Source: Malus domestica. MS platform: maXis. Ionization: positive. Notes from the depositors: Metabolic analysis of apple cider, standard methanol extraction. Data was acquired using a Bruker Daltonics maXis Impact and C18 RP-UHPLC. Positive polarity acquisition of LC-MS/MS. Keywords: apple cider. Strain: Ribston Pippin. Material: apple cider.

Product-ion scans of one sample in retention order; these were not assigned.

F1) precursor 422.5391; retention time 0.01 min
Intense [33-100%]: 131.002,149.012,167.023
Moderate [8-33%]: 98.976,100.991,331.952,351.960,393.970
Faint [0-8%]: 171.014,223.048

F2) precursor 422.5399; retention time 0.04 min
Intense [33-100%]: 131.001,149.013,167.023
Moderate [8-33%]: 119.002,393.976
Faint [0-8%]: 98.975,150.016,247.935,331.951,333.961,413.973,415.975

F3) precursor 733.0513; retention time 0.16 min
Intense [33-100%]: 377.017,622.032,644.013
Moderate [8-33%]: 115.037,131.002,149.011,167.023,386.028,602.029,623.034,643.957
Faint [0-8%]: 397.019

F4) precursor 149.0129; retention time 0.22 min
Intense [33-100%]: 86.993,105.003,123.015
Moderate [8-33%]: 68.983,82.015,84.081,96.989,100.024,106.004,110.010,118.035,128.020,146.029
Faint [0-8%]: 84.961,87.993,98.975,111.010,119.036,124.014,124.996,129.019,133.033,133.985,146.995

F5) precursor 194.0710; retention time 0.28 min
Intense [33-100%]: 101.008,119.019,143.019,145.034,157.034,161.030,175.045
Moderate [8-33%]: 96.024,103.030,111.006,112.036,113.008,115.025,120.021,121.016,121.039,127.024,131.020,133.035,137.029,139.025,149.029,151.045,158.034,159.046,162.031,163.044,173.031,187.046
Faint [0-8%]: 83.048,97.031,102.025,103.007,111.031,130.045,155.019

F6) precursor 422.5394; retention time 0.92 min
Intense [33-100%]: 120.082,131.001,149.012,167.025
Moderate [8-33%]: 86.095,98.976,112.990,129.054,129.103,136.075,163.040,249.121,255.069,259.102,283.026,393.972

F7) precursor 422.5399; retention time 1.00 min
Intense [33-100%]: 131.001,149.011,167.023
Moderate [8-33%]: 98.975,119.003,120.080,129.055,136.074,163.037,164.986,213.005,237.128,283.026,373.973,415.965

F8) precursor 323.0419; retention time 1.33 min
Intense [33-100%]: 164.985
Moderate [8-33%]: 134.974,146.975,148.989,163.037,177.017,187.004,205.014,206.994,231.033,261.044
Faint [0-8%]: 113.023,116.965,120.081,131.000,132.957,149.012,150.970,159.015,162.970,162.992,165.987,167.021,176.983,177.988,199.008,203.034,233.045

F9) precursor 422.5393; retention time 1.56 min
Intense [33-100%]: 131.001,149.011,167.023
Moderate [8-33%]: 98.974,102.058,120.079,136.076,142.122,147.043,163.039,166.089,193.086,209.081,211.154,212.095,274.190,393.966,415.978

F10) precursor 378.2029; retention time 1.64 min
Intense [33-100%]: 70.066,169.134
Moderate [8-33%]: 170.135,197.129
Faint [0-8%]: 98.975,136.077,149.012,165.056,182.080,281.148,331.947,378.198

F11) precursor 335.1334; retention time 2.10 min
Intense [33-100%]: 163.040
Moderate [8-33%]: 131.001,135.044,145.028,149.012,167.023,305.057,323.065
Faint [0-8%]: 85.028,95.051,98.977,101.024,103.038,113.023,117.032,120.080,131.035,141.019,143.000,146.035,149.059,159.104,161.012,164.043,169.018,170.996,217.039,219.014,235.053,237.030,239.039,245.033,249.027,263.037,273.035,327.059

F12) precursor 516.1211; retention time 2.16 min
Intense [33-100%]: 163.039
Moderate [8-33%]: 145.031,164.042,273.031,393.045,429.072
Faint [0-8%]: 85.030,97.027,129.102,135.044,183.113,249.033,298.970,341.056,375.043,411.059,412.065,423.077,447.085

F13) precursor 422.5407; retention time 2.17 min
Intense [33-100%]: 163.039
Moderate [8-33%]: 120.080,131.003,135.044,140.069,145.027,149.012,167.021,273.025
Faint [0-8%]: 110.069,161.014,164.043,165.051,171.113,185.013,194.994,203.020,213.006,231.017,234.991,250.052,255.019,282.083,299.028,411.054

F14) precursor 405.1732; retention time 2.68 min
Intense [33-100%]: 147.043,405.173
Moderate [8-33%]: 119.050
Faint [0-8%]: 84.043,84.082,86.098,91.054,110.073,120.081,129.102,130.048,131.003,143.001,143.119,148.048,156.070,158.094,159.091,161.015,171.000,173.126,175.119,177.008,184.076,186.124,187.029,201.122,221.014,249.024,257.032,273.131,288.205,289.202,307.103,317.050,395.064

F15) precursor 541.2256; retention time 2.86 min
Intense [33-100%]: 541.225
Faint [0-8%]: 72.080,86.097,120.081,129.098,133.098,136.076,147.041,147.114,162.065,163.041,173.129,189.126,197.138,207.138,209.151,213.051,214.085,239.088,248.091,250.106,251.100,262.129,309.050,323.085,325.143,329.111,329.156,335.094,352.225,357.106,361.094,365.131,409.178,488.205,493.143

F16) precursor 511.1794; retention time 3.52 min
Intense [33-100%]: 511.179
Moderate [8-33%]: 216.076,317.087,351.124
Faint [0-8%]: 86.096,136.076,140.075,147.047,169.135,185.124,186.126,192.074,222.114,234.121,240.067,303.052,318.087,352.123,377.010,379.141,395.024,440.128

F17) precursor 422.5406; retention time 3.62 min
Intense [33-100%]: 131.001,149.013,167.023
Moderate [8-33%]: 120.082,127.040,169.018,185.034,349.051,373.961,393.960,413.984,415.981

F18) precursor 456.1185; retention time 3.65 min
Intense [33-100%]: 331.050,349.061
Moderate [8-33%]: 97.030,107.049,169.048,238.051,247.057,270.073,275.092,291.154,297.076,313.038,332.050,350.056
Faint [0-8%]: 85.029,127.039,145.050,149.063,175.034,219.014,225.010,225.078,230.102,248.118,276.094,283.063,292.164,295.033,295.120,303.043,314.040,333.056,353.049

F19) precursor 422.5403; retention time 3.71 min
Intense [33-100%]: 131.001,149.012,167.023,208.099
Moderate [8-33%]: 86.098,98.978,120.079,136.077,151.021,221.108,393.970

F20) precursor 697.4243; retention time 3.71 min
Intense [33-100%]: 414.236,697.426
Moderate [8-33%]: 141.102,169.096,246.146,283.141,284.129,339.207,369.214,397.210,415.239
Faint [0-8%]: 70.067,86.097,120.081,129.101,200.138,229.120,255.152,263.138,268.169,284.198,285.126,300.152,301.155,317.180,329.177,381.247,396.229,416.242,436.224,452.289,471.151,527.318,528.319,567.322,680.393

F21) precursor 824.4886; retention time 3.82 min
Intense [33-100%]: 229.154,341.217,369.215,596.341,597.351
Moderate [8-33%]: 197.128,199.107,200.139,203.051,228.136,238.117,256.129,273.154,342.219,370.218,483.257,484.258,530.300,568.347,598.357,643.376,644.010,824.490
Faint [0-8%]: 86.098,169.129,205.068,257.129,351.210,360.191,369.153,466.241,569.351,578.311,579.308,580.312,597.268

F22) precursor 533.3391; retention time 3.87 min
Intense [33-100%]: 229.152,385.049
Moderate [8-33%]: 185.127,311.082,367.040,386.053,387.043,441.079
Faint [0-8%]: 70.067,86.089,120.082,133.064,143.121,156.077,193.163,230.047,256.129,333.069,341.223,403.056,530.202

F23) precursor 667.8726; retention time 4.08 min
Intense [33-100%]: 263.139,622.032
Moderate [8-33%]: 264.144,310.213
Faint [0-8%]: 70.065,129.101,136.076,166.084,169.136,185.165,197.134,211.142,217.134,261.125,360.194,449.201,459.263,487.272,572.344,621.925,623.028,664.324

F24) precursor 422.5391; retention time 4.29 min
Intense [33-100%]: 131.001,149.011,167.023,276.112,294.123,332.140
Moderate [8-33%]: 98.973,112.990,119.002,135.117,214.110,232.124,240.089,250.135,258.103,277.116,331.954,333.137,393.968,413.980,415.974
Faint [0-8%]: 100.990,277.064

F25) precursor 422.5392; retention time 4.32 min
Intense [33-100%]: 131.002,149.012,167.022
Moderate [8-33%]: 98.977,331.957,393.971,413.975
Faint [0-8%]: 100.990,116.986,134.995,239.046,276.112,291.935,297.990,371.962,377.018,395.970

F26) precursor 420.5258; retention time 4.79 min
Intense [33-100%]: 131.001,149.012,167.022
Moderate [8-33%]: 98.975,112.990,150.014,393.972,413.976
Faint [0-8%]: 120.980,199.016

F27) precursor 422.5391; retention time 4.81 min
Intense [33-100%]: 131.001,149.013,167.023
Moderate [8-33%]: 100.991,223.049,289.942,393.974,413.977
Faint [0-8%]: 98.975,132.009,189.005

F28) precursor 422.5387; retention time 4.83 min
Intense [33-100%]: 131.002,149.012,167.022
Moderate [8-33%]: 112.991,116.986,393.971,413.971
Faint [0-8%]: 98.974,153.006,245.939,289.948,329.953,377.020

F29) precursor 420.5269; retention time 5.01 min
Intense [33-100%]: 131.001,149.012,167.023
Moderate [8-33%]: 98.975,119.003,223.049,274.930,373.975,393.973,413.980,415.979
Faint [0-8%]: 331.945

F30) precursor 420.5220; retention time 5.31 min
Intense [33-100%]: 131.001,149.012,167.021
Moderate [8-33%]: 112.992,214.002,415.971
Faint [0-8%]: 119.003,185.034,393.967

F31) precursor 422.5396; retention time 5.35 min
Intense [33-100%]: 131.003,149.012,167.022
Moderate [8-33%]: 134.998,214.988,287.949,413.978,415.973

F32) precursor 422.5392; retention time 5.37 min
Intense [33-100%]: 131.002,149.012,167.023
Moderate [8-33%]: 98.975,112.991,116.984,137.010,185.037,247.935,393.968,413.967
Faint [0-8%]: 394.977

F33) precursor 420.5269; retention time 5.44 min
Intense [33-100%]: 131.002,149.014,167.023
Moderate [8-33%]: 98.974,112.992,185.030,246.925

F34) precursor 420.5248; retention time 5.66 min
Intense [33-100%]: 131.000,149.012,167.021
Moderate [8-33%]: 98.977,112.992,116.984,393.972,413.972

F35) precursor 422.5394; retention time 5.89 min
Intense [33-100%]: 131.002,149.013,167.022
Moderate [8-33%]: 134.996,219.990,255.999,373.969,393.968,415.971

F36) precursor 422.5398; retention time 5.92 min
Intense [33-100%]: 131.002,149.011,167.023
Moderate [8-33%]: 98.976,112.987,377.022,393.974,415.977
Faint [0-8%]: 317.989

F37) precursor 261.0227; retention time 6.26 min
Intense [33-100%]: 131.002,149.012,167.023
Moderate [8-33%]: 100.989,112.990,166.978
Faint [0-8%]: 98.975,132.005,203.002,223.049

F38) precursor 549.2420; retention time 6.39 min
Intense [33-100%]: 475.204
Moderate [8-33%]: 457.195,476.204,477.210,493.214
Faint [0-8%]: 149.009,371.161,383.154,419.175,437.184,494.220,495.218

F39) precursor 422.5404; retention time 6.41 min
Intense [33-100%]: 131.002,149.013,167.023
Moderate [8-33%]: 132.004,393.967

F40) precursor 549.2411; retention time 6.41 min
Intense [33-100%]: 475.204
Moderate [8-33%]: 371.166,419.177,437.188,457.192,476.207,477.205,493.218,494.218
Faint [0-8%]: 458.191
